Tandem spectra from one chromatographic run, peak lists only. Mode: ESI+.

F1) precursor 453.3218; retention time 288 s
209.156 14
210.150 5
211.083 5
219.928 6
287.954 8
289.090 6
298.043 5
320.080 6
322.159 8
323.080 9
336.170 9
338.146 6
342.741 6
368.291 6
387.964 6
390.027 8
408.112 7
409.974 8
411.924 9
413.165 7
415.822 5
416.173 7
417.263 7
418.152 5
421.032 7
421.447 5
427.461 7
430.011 8
433.821 11
434.108 25
434.369 8
435.301 100
435.764 7
436.287 38
436.969 21
437.440 5

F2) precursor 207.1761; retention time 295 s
179.053 76
186.891 100
187.156 57
188.999 69
190.834 16
193.073 44
194.928 41

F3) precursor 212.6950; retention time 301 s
139.061 18
151.019 2
163.097 4
169.074 100
170.094 4
195.038 18

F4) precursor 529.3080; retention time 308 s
261.029 5
271.003 4
286.981 7
318.999 21
320.010 3
349.150 3
351.058 3
361.047 3
363.063 3
390.960 5
391.135 3
391.897 3
392.999 7
407.013 11
409.044 3
419.030 16
419.940 3
423.093 20
424.088 3
435.086 4
435.994 3
436.991 3
449.061 7
451.055 100
452.002 31
453.035 5
460.995 10
461.979 3
466.996 6
469.026 4
479.021 5
485.119 3
493.003 30
494.037 8
511.013 57
511.977 14

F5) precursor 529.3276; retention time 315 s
163.046 5
286.925 6
301.976 5
318.996 21
320.156 7
370.962 5
371.983 17
373.009 17
391.042 5
399.038 6
401.016 8
403.001 100
404.059 12
407.047 8
419.014 10
421.085 5
423.062 15
435.052 10
449.061 10
449.984 4
451.028 78
452.029 20
461.026 6
462.085 5
467.079 9
484.061 5
486.983 5
491.170 4
492.164 11
493.040 39
494.052 12
497.970 5
510.266 6
511.021 75
512.063 19
512.976 5

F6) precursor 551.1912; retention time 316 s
309.030 11
319.116 6
339.892 6
340.925 12
341.980 7
369.942 6
371.097 7
372.079 6
414.104 57
415.003 13
416.081 7
447.268 12
460.027 17
461.195 6
467.463 7
488.126 19
489.116 53
490.031 8
490.312 7
503.850 8
507.059 100
508.014 19
508.162 6
509.061 7
511.891 10
512.104 9
513.527 6
514.162 13
516.107 16
526.518 8
531.189 7
531.907 37
532.900 14
533.109 9
533.819 22
534.069 13

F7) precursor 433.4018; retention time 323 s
181.045 14
195.148 14
196.034 13
207.000 16
208.089 16
223.069 50
226.062 15
227.163 9
235.132 13
249.211 13
251.040 23
278.076 9
307.021 9
322.022 11
324.108 9
335.156 17
349.100 16
363.059 14
372.087 12
372.983 10
386.098 20
386.987 9
391.223 12
396.914 10
403.076 33
404.134 9
406.427 10
413.338 20
413.837 12
414.106 41
415.182 47
416.219 30
417.143 100
424.110 14
429.812 10
431.361 11

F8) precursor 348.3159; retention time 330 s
133.080 3
182.015 6
221.051 2
230.125 5
230.983 3
275.134 3
293.260 2
302.219 3
303.140 3
305.132 2
308.068 3
308.961 3
311.060 8
312.093 7
313.119 4
328.198 5
329.193 11
330.120 100
331.146 14

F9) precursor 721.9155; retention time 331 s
380.296 16
381.240 4
394.272 6
395.255 4
396.335 10
397.281 3
412.357 34
413.294 17
414.324 39
415.320 8
415.478 3
416.321 4
574.331 82
575.333 34
576.352 100
577.386 53
578.175 2
578.402 3
581.053 2
583.959 2
594.080 3
608.172 4
618.085 2
654.898 3
674.161 4
677.115 2
685.175 3
687.133 6
690.363 5
691.208 4
702.119 3
703.079 6
704.005 8
704.392 84
705.408 33
720.371 95

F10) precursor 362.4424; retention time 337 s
123.128 3
149.158 2
212.149 12
224.270 4
230.209 17
231.188 6
242.246 8
264.292 10
270.176 5
282.231 76
283.262 19
288.190 3
290.218 4
291.279 5
300.306 8
301.208 3
308.266 55
309.289 14
326.291 100
327.315 18
343.307 3
344.301 91
345.269 19

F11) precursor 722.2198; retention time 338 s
380.302 2
382.225 3
396.307 5
398.317 10
399.326 3
412.344 3
414.329 44
415.324 9
574.317 4
576.363 100
577.318 35
578.315 9
703.104 3
704.358 7
705.382 3
720.370 13

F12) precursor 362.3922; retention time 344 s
151.017 3
187.136 3
212.215 4
219.151 4
228.113 5
230.234 9
242.235 4
263.042 4
264.246 7
265.227 4
270.150 4
271.049 4
281.157 4
282.240 35
283.243 6
288.310 4
289.296 9
296.244 3
300.278 3
301.089 3
306.274 100
307.234 31
308.297 36
309.282 6
316.002 4
317.071 4
324.286 40
325.221 9
326.290 62
327.284 11
333.008 4
337.953 4
342.295 54
343.220 21
344.287 60
345.312 14

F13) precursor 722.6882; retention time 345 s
243.116 3
378.251 10
379.353 4
380.335 14
382.301 3
396.246 7
397.213 2
398.339 31
399.368 10
412.334 5
414.333 36
415.359 11
416.404 9
474.111 2
558.273 3
574.253 2
576.333 100
577.338 28
578.378 20
645.243 3
648.032 5
661.241 3
663.511 2
664.404 2
675.928 2
678.791 4
684.119 3
686.256 3
688.320 2
688.743 2
702.834 3
704.336 20
705.381 9
706.429 3
713.774 3
720.359 13

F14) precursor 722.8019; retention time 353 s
378.231 5
396.264 13
397.352 6
398.417 11
399.265 10
412.331 5
414.313 61
415.344 22
441.947 5
560.278 11
576.334 100
577.364 45
578.308 9
600.889 4
604.986 5
621.425 6
631.735 4
657.858 5
659.040 9
660.819 5
661.469 4
673.096 5
675.886 6
685.258 5
686.070 6
688.153 6
689.910 5
702.839 7
703.133 9
704.374 70
704.934 9
705.441 28
706.034 7
706.420 10
710.897 4
720.374 26

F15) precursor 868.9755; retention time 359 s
380.293 7
398.331 67
399.384 18
400.369 2
560.327 4
706.427 100
707.382 39
707.578 8
708.417 11
722.430 81
723.438 43
724.445 14

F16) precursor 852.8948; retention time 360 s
380.401 2
398.378 25
399.331 5
560.325 3
706.456 100
707.393 50
708.440 11

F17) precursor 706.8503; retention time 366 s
366.320 4
380.244 9
398.331 30
399.319 16
560.349 100
561.358 27
562.441 10

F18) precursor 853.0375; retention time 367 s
380.387 2
398.302 28
399.289 7
560.438 4
706.441 100
707.424 46
708.404 11

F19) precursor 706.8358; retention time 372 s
380.329 4
398.323 33
399.322 12
560.363 100
561.344 35
562.373 5

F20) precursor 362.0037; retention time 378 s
273.297 3
296.289 19
297.270 3
298.203 3
306.216 2
308.284 8
309.338 4
314.296 6
324.233 2
326.300 28
327.244 9
342.269 13
343.236 2
344.274 100
345.270 20

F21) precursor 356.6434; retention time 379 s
207.069 3
320.264 9
321.229 8
322.058 2
322.289 4
338.226 100
339.220 20
340.262 15

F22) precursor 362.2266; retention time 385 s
212.203 4
230.185 12
254.214 16
255.161 3
256.224 6
270.323 3
272.209 25
280.223 5
282.242 20
282.355 4
289.167 4
294.251 6
295.264 3
296.283 13
297.280 3
298.271 11
299.242 3
300.267 16
301.268 3
306.242 29
307.233 15
308.289 30
309.303 5
312.252 10
314.323 5
316.294 6
324.286 43
325.344 10
326.270 68
327.263 13
330.242 8
342.269 76
343.198 18
344.276 100
345.309 21
355.022 3

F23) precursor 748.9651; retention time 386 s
380.326 11
398.325 47
399.274 19
426.329 20
427.289 4
440.414 4
464.866 6
488.085 7
525.960 4
542.240 13
543.318 5
560.399 85
561.321 32
562.338 9
563.412 5
580.994 5
588.337 100
589.336 34
602.333 37
603.347 29
618.316 5
619.332 5
644.266 4
645.334 5
647.710 4
674.835 4
686.032 4
688.387 96
689.391 16
689.529 4
690.514 4
728.709 5
729.262 6
730.160 9
731.102 6
734.803 5

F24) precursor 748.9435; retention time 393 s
380.356 13
398.286 57
426.363 27
427.333 11
432.086 8
542.344 10
554.193 8
560.343 76
561.400 35
562.275 9
588.361 100
589.365 33
590.380 9
602.333 50
603.425 9
618.368 8
647.216 8
686.121 13
687.409 15
687.811 10
688.409 68
689.400 26
703.008 16
710.303 9
710.917 9
712.003 8
713.172 23
716.681 9
723.428 10
729.003 26
729.469 8
730.172 34
731.017 19
732.350 28
735.128 9
737.524 8

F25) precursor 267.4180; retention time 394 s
135.102 40
139.075 60
144.991 39
149.009 73
163.028 50
165.128 100
175.108 31
179.057 65
187.959 50
191.065 96
197.096 37
217.129 71
223.928 65
234.985 83
235.145 40
238.088 63
248.979 49
249.192 95
250.077 95

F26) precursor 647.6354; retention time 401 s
415.197 3
472.355 4
500.328 7
501.347 3
506.248 4
516.344 2
534.320 3
557.351 28
558.292 11
575.311 7
576.331 3
583.295 3
585.317 21
586.278 6
601.378 19
602.385 7
603.318 100
604.289 37
605.335 7
611.294 8
612.352 4
619.338 21
620.346 6
629.329 92
630.281 25
631.357 8

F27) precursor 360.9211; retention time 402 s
123.107 3
135.015 2
215.097 3
218.210 4
225.064 2
254.197 8
272.241 18
273.198 3
280.313 8
281.140 2
289.247 3
290.222 4
294.329 8
298.288 80
299.219 12
306.281 3
307.336 2
312.234 57
313.236 8
314.321 4
316.243 89
317.261 13
324.189 10
325.247 5
326.227 8
327.209 3
330.298 67
331.318 10
341.213 8
342.267 100
343.227 18
344.258 8

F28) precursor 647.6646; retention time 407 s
387.218 3
462.255 3
490.329 2
500.313 9
501.340 3
506.397 2
516.349 3
534.296 2
548.322 2
557.319 22
558.310 11
575.310 10
583.387 3
585.327 19
586.341 3
601.328 19
602.348 9
603.277 100
604.353 26
605.287 4
611.284 7
612.382 3
619.337 20
620.290 4
629.299 70
630.277 32
631.194 6

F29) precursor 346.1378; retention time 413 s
109.107 2
254.217 14
255.251 3
266.268 4
272.185 21
273.191 4
275.255 2
284.277 3
285.274 2
292.279 22
293.263 8
294.135 2
308.335 9
310.310 100
311.286 22
326.311 20
327.295 9
328.257 53
329.244 12

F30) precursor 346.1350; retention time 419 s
254.228 12
255.232 2
266.286 4
272.247 21
273.187 5
275.245 3
284.292 7
285.331 3
292.271 15
293.247 5
298.293 10
299.338 3
308.315 10
309.300 3
310.281 100
311.269 30
326.313 34
327.301 8
328.284 91
329.264 29

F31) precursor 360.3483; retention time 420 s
135.116 2
159.116 3
175.112 2
177.133 2
205.119 3
224.165 7
240.212 28
241.285 5
242.252 3
252.162 7
258.200 20
259.249 2
261.302 2
270.197 34
271.249 10
288.191 21
289.267 11
306.251 28
307.238 16
308.102 2
324.250 40
325.245 17
340.039 4
342.290 100
343.241 18

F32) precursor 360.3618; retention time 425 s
173.198 2
203.111 3
205.140 3
224.231 3
240.235 11
241.185 3
252.238 2
258.229 14
268.254 2
270.215 17
271.116 3
280.290 18
281.294 6
282.178 2
286.253 4
288.195 16
289.171 7
298.311 18
305.166 3
306.275 19
307.278 13
312.201 2
324.246 61
325.263 15
340.212 11
341.031 3
341.297 6
342.270 100
343.267 25

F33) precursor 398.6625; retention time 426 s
145.086 3
161.142 2
239.911 7
271.112 3
327.210 3
335.008 3
338.232 8
351.088 2
352.151 3
353.098 5
367.064 2
369.145 3
379.259 14
380.255 100
381.239 24
382.250 6

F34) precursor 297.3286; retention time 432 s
107.104 3
111.106 2
121.105 3
123.113 2
125.082 3
135.137 3
137.109 3
149.109 3
153.058 6
155.047 13
156.083 2
163.057 2
167.027 6
173.057 2
177.135 4
191.103 15
195.057 2
201.166 3
205.141 5
209.103 9
219.157 21
220.190 3
223.064 2
247.144 8
265.163 20
266.184 3
278.231 2
279.191 100
280.169 13

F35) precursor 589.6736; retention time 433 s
181.081 8
197.071 3
209.094 20
210.182 5
268.105 10
293.875 5
294.193 11
295.135 2
321.224 3
322.133 100
323.112 24
324.113 3
365.198 3
381.212 19
382.196 4
393.193 80
394.230 12
476.252 7
506.374 3
544.311 3
561.381 2
562.227 2
571.368 3
572.314 4
579.507 3

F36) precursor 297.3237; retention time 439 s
107.072 3
109.121 2
121.089 2
123.165 3
125.069 7
133.133 3
135.157 3
137.043 3
149.120 5
151.099 4
153.055 8
155.034 21
161.155 2
163.036 4
167.064 7
175.087 3
180.014 10
191.106 12
192.197 2
193.069 3
195.106 2
201.097 3
205.115 3
207.054 3
209.183 4
217.041 2
219.140 19
247.166 9
261.122 3
263.134 3
265.129 13
266.177 2
277.194 7
278.211 10
279.175 100
280.129 22

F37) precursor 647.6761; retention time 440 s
333.963 3
362.967 2
392.003 3
472.303 2
490.359 2
500.326 11
501.314 3
506.303 4
557.341 28
558.239 8
558.418 4
559.293 3
575.384 8
583.197 3
584.274 2
585.315 17
586.262 5
587.207 4
601.281 10
602.332 6
603.297 100
604.238 27
605.287 8
611.258 12
612.256 5
619.321 15
620.300 2
628.268 7
629.296 74
630.310 26
631.332 8

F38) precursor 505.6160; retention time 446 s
246.149 4
273.089 4
291.193 4
292.171 4
334.143 4
351.102 8
358.253 15
359.195 55
360.219 12
363.155 2
377.251 74
378.207 12
379.226 3
402.183 5
434.246 2
444.275 3
452.285 5
460.255 100
461.239 28
462.291 7
470.267 13
471.180 4
477.270 3
487.350 2
488.238 92
489.210 34
490.133 3

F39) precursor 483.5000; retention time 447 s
197.996 3
214.083 73
215.054 16
224.160 3
232.090 17
233.126 4
270.087 2
337.245 6
372.219 11
373.178 2
448.292 4
465.299 7
466.241 100
467.273 30
468.117 3

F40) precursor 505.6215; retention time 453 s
235.994 3
246.157 4
249.139 3
254.056 3
273.245 4
292.216 8
332.127 3
334.111 4
351.124 3
358.183 5
359.208 32
360.239 6
377.239 58
378.264 10
384.184 5
400.179 18
401.101 7
402.236 6
418.227 4
444.273 8
450.281 2
452.232 5
460.271 67
461.291 19
462.350 3
468.244 12
469.281 8
470.251 19
471.240 8
473.266 3
477.333 3
486.236 32
487.205 17
488.218 100
489.246 42
490.228 4

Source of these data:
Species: Fungi
Mass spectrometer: amaZon X
Preparation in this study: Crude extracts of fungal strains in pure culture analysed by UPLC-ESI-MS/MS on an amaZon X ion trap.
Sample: method: UPLC-ESI-MS/MS, amaZon X; setting: root endosphere isolate; material: crude extract of pure fungal culture
Title: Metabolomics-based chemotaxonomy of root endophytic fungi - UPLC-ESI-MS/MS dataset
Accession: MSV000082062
